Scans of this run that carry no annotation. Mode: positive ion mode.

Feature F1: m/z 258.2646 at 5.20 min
97.9925 76
125.0733 70
147.1168 65
152.9899 73
168.0929 83
174.9900 81
190.0795 60
191.0683 63
203.1530 79
217.0890 100
218.0251 70
225.1175 71
235.1095 57
243.1230 51
247.0867 68
256.3025 63

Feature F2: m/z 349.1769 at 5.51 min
138.9725 50
139.0030 49
149.1288 50
165.0859 38
175.0531 37
177.1626 39
187.0279 49
191.0709 42
218.1837 49
223.1367 46
233.1155 45
249.1127 42
264.1964 40
269.2227 39
301.2242 41
314.9294 43
347.1099 39
347.1963 50
347.2216 100
347.2777 43

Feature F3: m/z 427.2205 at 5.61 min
119.0820 3
133.1042 3
136.1095 3
145.0150 3
171.1189 3
172.9822 3
173.0607 4
175.0923 3
177.1624 3
191.1450 3
193.0531 3
228.1098 3
228.1391 3
239.0940 3
239.1162 3
267.0755 3
285.1329 3
288.9113 3
307.1997 5
315.2399 3
321.1792 3
329.1069 3
329.2099 3
339.1910 6
349.2013 4
350.2130 3
357.2089 4
367.2249 100
368.2270 24
368.3029 3
369.2271 6
369.2695 3
385.2412 3
389.8139 4
424.2653 4
425.3780 3

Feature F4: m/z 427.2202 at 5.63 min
119.0842 2
215.0650 3
229.0711 2
295.1568 2
296.0872 2
307.2078 5
313.1170 2
325.2081 2
349.1980 3
357.2125 3
367.2242 100
368.2284 19
409.2264 2
409.2667 2
424.2695 2

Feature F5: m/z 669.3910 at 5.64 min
71.8880 10
131.0091 10
146.0639 8
173.0659 8
185.0604 10
218.0747 8
228.1125 13
229.1088 23
236.9614 8
246.7723 12
247.1284 22
248.1368 8
249.1407 9
252.1013 8
253.1024 9
257.1117 15
266.1335 10
278.1417 7
285.2203 8
295.1944 11
335.2180 28
336.2182 18
339.0175 8
339.1937 29
340.2014 9
349.1888 12
357.2010 100
358.2043 33
358.2595 8
359.2174 18
361.2316 8
367.2347 10
499.4719 8
541.9611 8
656.3853 7
666.3469 7

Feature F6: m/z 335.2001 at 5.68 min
110.0986 2
135.0769 12
160.1263 2
166.0980 3
173.0949 2
175.1093 14
176.1117 3
187.1150 3
189.1258 4
193.1202 4
195.0997 9
205.1186 6
206.1290 34
207.0994 61
207.1317 9
208.1051 6
217.1228 3
219.1362 6
221.1134 3
235.1317 5
238.1180 3
246.1278 4
247.1312 100
248.1331 12
249.1373 3
264.1404 3
275.1641 2
277.2183 6
294.2437 8
295.2310 2
317.2112 11
318.2159 12
319.2199 3
333.1999 2

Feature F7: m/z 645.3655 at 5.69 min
175.1078 4
206.1286 6
207.0994 19
207.1275 2
208.1070 3
217.1175 2
246.1274 3
247.1315 29
248.1334 5
264.1386 3
317.2111 24
318.2128 7
333.1744 4
335.2205 100
336.2228 18
351.1935 2
353.2111 2

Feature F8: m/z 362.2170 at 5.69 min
122.0663 56
157.1074 52
169.0512 74
169.8074 70
173.1237 64
192.1091 56
197.0880 95
205.1114 53
229.9852 67
235.1765 98
249.1378 59
263.1562 62
271.2079 58
276.2274 55
281.1762 56
286.1117 74
295.1756 82
304.2080 62
305.0657 59
305.2534 67
317.1931 89
319.0758 59
321.2097 70
329.2428 53
331.2241 79
332.2169 100
334.2361 79
343.2178 56
345.1815 59
345.2443 56
347.1470 53
347.2916 62
359.2153 65
360.1267 58
360.2168 98

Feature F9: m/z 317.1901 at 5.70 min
61.9616 40
105.0740 35
125.0940 35
131.0848 30
132.0986 36
135.1134 29
145.1022 29
148.1198 23
149.1288 31
156.0589 23
157.0970 31
167.1115 25
169.0977 25
177.0963 40
185.0984 35
191.0131 33
219.1327 57
224.0053 24
230.8972 39
231.2359 28
237.1852 29
251.1988 25
252.1299 30
262.1823 31
266.1662 35
273.1871 100
274.1827 51
275.1703 45
278.2148 23
301.2103 16
315.1059 32
315.1592 71
315.2242 73

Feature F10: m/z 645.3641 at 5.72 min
195.0997 3
205.1199 2
207.0995 47
208.1020 3
217.1222 3
219.1364 3
235.1312 7
246.1246 2
247.1312 37
248.1360 7
264.1329 3
317.2097 25
318.2147 9
331.1897 3
333.1744 5
333.2087 2
335.2201 100
336.2226 20
337.2281 3
351.1942 2
369.1970 3

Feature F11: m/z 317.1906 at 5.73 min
95.0506 30
111.0418 27
119.0797 22
121.0986 25
147.1188 29
149.1309 27
167.0417 30
173.1285 33
175.1421 24
185.1277 30
191.0154 44
199.1429 23
203.1325 26
205.1530 26
213.1810 23
215.1463 31
219.0715 36
219.1360 29
221.1487 30
223.0619 22
223.1651 22
227.0643 40
239.0882 23
247.1283 29
251.0911 27
255.0281 22
261.1390 23
264.1117 22
270.0747 23
273.1930 26
274.1835 46
275.1861 27
292.2038 27
302.2152 28
315.1122 24
315.2290 100

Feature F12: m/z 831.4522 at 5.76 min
307.2066 4
367.2240 100
368.2271 21
369.2316 4
427.2458 85
428.2482 25
429.2485 6

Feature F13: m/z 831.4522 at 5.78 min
307.2012 3
367.2251 96
368.2276 25
369.2331 6
427.2463 100
428.2488 24
429.2498 6

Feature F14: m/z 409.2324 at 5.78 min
125.0226 32
150.1264 32
157.0818 32
162.0982 32
183.1155 37
193.0862 38
203.0732 40
207.1304 35
211.0934 100
211.1556 42
212.1020 36
223.0742 31
227.1754 30
231.0390 32
241.0736 34
243.1880 38
268.2210 44
273.1176 30
274.0489 31
283.0804 33
285.2335 32
286.2212 51
288.2183 31
295.0671 54
301.1442 38
317.2032 75
318.2422 35
321.1306 34
335.2172 62
339.1968 38
351.1866 33
359.2528 37
367.2306 32
371.3060 38
379.2956 38
392.1928 37

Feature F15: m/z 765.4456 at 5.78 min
95.0875 8
149.1383 6
208.1108 7
223.0680 7
273.0584 6
279.2009 6
291.1643 7
308.6862 7
325.2114 6
340.1942 7
349.1546 7
357.1959 14
357.8062 7
359.1359 7
359.2087 13
360.1924 7
360.2716 9
361.2362 100
361.2844 6
362.2401 24
362.8100 7
363.2508 61
367.2245 73
368.2299 20
370.2372 7
392.2410 6
423.2862 6
427.2462 56
428.2497 38
429.2588 9
439.2250 7
455.1527 10
468.1775 8
484.2100 7
541.3216 7
574.2227 6

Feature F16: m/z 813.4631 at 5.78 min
140.0415 5
153.0486 5
161.0513 5
211.0660 6
211.0956 13
220.9603 7
221.1585 6
269.0656 7
301.0165 5
317.1252 9
348.1294 6
367.1638 5
367.2238 67
368.2281 34
369.2237 6
391.0244 6
392.2528 7
405.2113 6
406.2653 5
409.2557 100
409.3347 6
410.1081 6
410.2603 24
412.1895 5
413.2438 5
414.2318 6
415.1596 5
415.2083 7
427.2416 46
428.2485 18
439.1375 5
511.2292 7
597.3102 5
654.4086 5
729.3616 6
731.0658 6

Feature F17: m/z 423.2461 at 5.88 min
98.9775 4
101.0027 4
105.0677 7
119.0863 8
123.0749 4
133.1030 4
136.1025 4
143.0856 4
151.8989 5
157.0957 6
159.1165 4
162.9886 4
168.1003 4
169.1026 4
172.1207 4
173.1298 4
177.1305 4
187.1474 4
189.1617 4
203.1356 4
223.0740 4
227.1724 4
241.1168 4
257.2285 7
267.2165 5
269.2223 4
285.2206 12
307.2014 12
331.1619 4
331.2271 4
345.2309 6
346.4165 4
367.1277 4
367.2235 100
396.0090 4
397.2571 4

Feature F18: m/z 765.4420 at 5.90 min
175.1476 9
188.1476 8
260.1790 8
288.9291 11
303.1051 10
307.2072 18
322.1441 8
337.1409 11
349.1585 12
349.2255 9
359.2266 10
361.2366 100
362.2415 28
363.2385 15
365.1303 7
367.2263 40
368.2291 13
369.2313 8
371.1644 9
380.2457 9
393.2743 8
419.1827 9
427.2426 40
428.2481 26
429.1064 8
441.2899 13
445.2541 8
448.9055 8
509.2072 8
539.1947 9
539.4026 10
611.1354 8
627.2543 10
673.8452 11

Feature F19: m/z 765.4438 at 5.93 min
197.0599 5
269.1475 4
279.1580 4
286.1115 5
297.1050 4
307.1997 16
308.2009 4
320.2190 5
321.2237 4
338.9737 5
341.2081 5
357.2085 4
361.1676 4
361.2353 100
361.4437 4
362.2390 16
362.9241 4
365.1371 6
365.2778 5
367.2260 32
367.2768 8
368.2249 13
412.1819 5
427.2457 42
428.2550 16
430.2490 5
430.9053 5
514.2166 4
581.1042 4
616.2615 4
652.9291 8
654.1193 4
677.2534 4
699.7312 5
704.8982 4
730.1525 4

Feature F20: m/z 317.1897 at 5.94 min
129.0635 8
132.0916 11
144.1013 9
144.8857 10
147.1093 8
149.0533 8
159.1141 12
166.9108 9
175.1502 10
177.0856 9
184.1197 8
190.0874 10
197.9657 9
199.1459 8
200.9525 8
202.1303 8
203.1498 10
208.9556 12
214.9103 9
217.1619 10
229.1168 9
247.1286 9
249.1478 10
258.0237 10
263.1752 8
269.2975 10
271.8960 8
274.1610 9
278.2743 8
280.2059 8
281.1058 8
289.1480 9
299.2003 8
315.1040 10
315.1511 23
315.2261 100

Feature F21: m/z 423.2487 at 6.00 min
123.0860 8
124.1189 7
128.0573 7
133.0992 7
135.0809 6
144.0941 11
151.0321 7
161.0993 12
161.1296 8
163.1486 8
165.9739 7
173.1378 6
187.1501 13
201.1661 13
211.1470 7
220.9367 6
225.1708 8
227.1788 6
243.1973 6
267.2101 7
269.1571 7
283.1207 6
284.9850 7
285.2196 25
286.2275 12
297.1561 8
307.2040 31
307.9387 8
319.1551 6
345.2364 8
351.1900 8
362.2305 8
367.2265 100
368.2226 6
385.0285 7
421.2054 7

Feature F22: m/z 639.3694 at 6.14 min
156.0763 19
163.1083 16
184.1037 13
186.0905 15
199.1013 17
258.1008 19
264.1739 16
267.9284 18
273.0688 16
301.0688 19
301.1034 17
301.1486 17
301.1828 18
303.1194 16
304.1768 15
304.2011 15
319.2231 15
325.1798 13
337.2406 18
359.3251 19
361.2350 100
362.2373 71
363.2543 19
363.2959 20
372.2043 18
430.2617 14
437.0479 16
442.1954 19
458.3000 16
465.1571 14
474.8920 14
553.3356 16
554.3002 16
581.3238 18
621.4240 14
636.3783 19

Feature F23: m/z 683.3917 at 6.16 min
138.0594 56
166.0946 68
170.9942 62
171.0671 55
226.9540 49
276.1316 47
287.7361 58
291.2497 60
292.8954 49
301.1724 53
310.1286 55
320.2299 47
344.1547 53
349.2706 61
350.2342 69
359.1743 55
359.2158 47
361.2277 40
361.2561 47
369.2374 60
371.1668 47
372.1575 47
385.2298 100
386.2334 47
403.2460 58
413.2210 64
417.2954 52
419.2281 90
435.1907 68
466.1660 56
473.9213 55
507.3062 62
612.3665 52
661.5903 48
668.4909 45
679.4663 52

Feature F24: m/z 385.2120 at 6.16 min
140.1148 61
142.0881 60
142.9598 45
147.1167 50
165.1294 43
177.0514 58
180.9749 57
183.1278 73
196.1813 43
203.1416 68
207.0736 47
217.0812 100
221.1116 58
224.0709 58
235.1735 56
241.1788 62
257.1093 40
257.2035 41
263.2037 60
271.2047 41
275.1982 59
277.2104 52
285.1333 59
287.1694 58
293.1542 43
295.1469 42
298.1898 40
303.2302 41
316.1735 47
321.1847 51
336.1740 43
347.1581 44
363.2087 50
365.1965 47
383.2238 98
383.2861 56

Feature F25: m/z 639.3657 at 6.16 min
153.0907 26
162.9838 32
191.1672 23
201.1054 25
235.1735 23
252.2343 28
257.1364 38
273.0623 29
273.1806 28
275.2034 25
301.1500 34
301.2154 25
302.1365 29
303.2649 23
320.2156 29
321.2525 24
322.2324 32
324.1295 27
330.1748 22
339.2377 29
359.2197 16
361.2364 100
371.1534 26
377.1876 22
383.2199 24
408.1610 23
439.2342 21
468.3808 25
509.3247 22
522.1423 24
553.3076 26
581.7332 28
618.4667 22
635.4581 25
637.0895 31

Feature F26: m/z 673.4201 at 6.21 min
145.0246 7
150.1021 6
165.0535 8
191.0655 27
223.1305 6
225.0753 7
232.1488 6
233.1586 6
234.1552 7
235.1297 37
249.1406 6
257.1097 12
258.1292 9
259.1147 7
263.1623 13
274.1884 13
275.1238 6
313.2085 6
316.1872 6
333.1745 8
335.1944 7
335.2221 8
337.2343 51
338.2355 20
341.2123 10
343.2274 34
350.0774 7
357.1218 7
357.2158 6
358.2003 7
359.2167 100
360.2231 38
361.2333 49
362.2341 19
363.2082 10
375.1908 10

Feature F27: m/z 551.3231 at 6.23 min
108.0870 65
171.0670 71
183.1223 63
193.1998 94
196.9901 67
211.9922 86
214.1382 70
225.1889 81
239.0963 65
241.0584 81
247.2133 100
258.1134 67
271.1488 63
274.9194 62
303.1416 73
327.2385 65
334.1523 78
337.2322 57
353.2189 81
369.1895 63
371.2068 57
400.0461 71
425.2168 60
437.3637 81
455.1660 68
459.4972 63
465.2422 70
466.2430 75
468.1652 75
475.3600 57
510.0115 73
519.2955 60
521.7738 71
532.3015 68
548.3790 67
549.2572 67

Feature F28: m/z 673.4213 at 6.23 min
149.0875 7
153.1275 7
159.0441 8
165.0858 14
191.0709 64
192.0690 7
205.1198 9
223.1277 11
233.1196 7
233.1488 9
234.1564 10
235.1317 38
236.1336 9
249.1565 8
257.1138 28
261.1010 7
263.1689 9
279.8931 8
283.1009 8
289.1787 8
315.1947 18
337.2348 75
338.2432 14
341.2062 15
342.2106 11
359.2166 100
360.2257 18
361.2334 84
362.2445 14
363.2517 15
371.2074 9
379.2074 9
460.2310 7
471.2827 8
556.3345 7
596.3096 7

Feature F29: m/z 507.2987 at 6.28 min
150.9833 39
159.1182 37
171.0643 87
173.0857 42
191.0680 36
200.0989 62
203.0623 37
207.0819 43
215.0591 34
217.0916 37
229.0777 41
235.1291 35
243.1230 35
243.1788 32
245.1654 42
287.1387 35
291.2358 43
335.2550 37
336.2611 37
338.1353 41
350.2375 41
353.2076 33
397.1781 35
421.2195 50
421.2546 46
425.2412 43
427.2086 43
427.2415 35
429.2973 37
437.2470 39
449.2176 42
451.1255 42
475.8327 37
487.3456 34
505.3152 100
505.4074 46

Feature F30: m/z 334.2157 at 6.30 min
109.1037 6
139.1461 6
147.1131 8
154.0959 7
155.1093 9
165.0484 11
166.0964 24
176.1195 8
177.1238 51
177.1599 7
179.1503 6
181.0846 10
186.1338 6
187.1095 6
195.1005 10
207.0981 17
213.0160 6
221.1196 7
221.2240 6
234.1266 6
235.1317 100
236.1297 9
247.1289 6
258.0815 7
263.1610 7
281.2443 7
293.0655 7
301.2206 8
302.6761 6
303.2333 15
312.2659 5
319.2261 27
320.2335 11
329.2968 6
332.2277 11
332.3302 13

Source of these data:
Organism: Cyanobacteria
Mass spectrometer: maXis
Preparation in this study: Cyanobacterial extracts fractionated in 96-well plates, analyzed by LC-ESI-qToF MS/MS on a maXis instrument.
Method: LC-ESI-qToF MS/MS, maXis
Project: Cyanobacteria
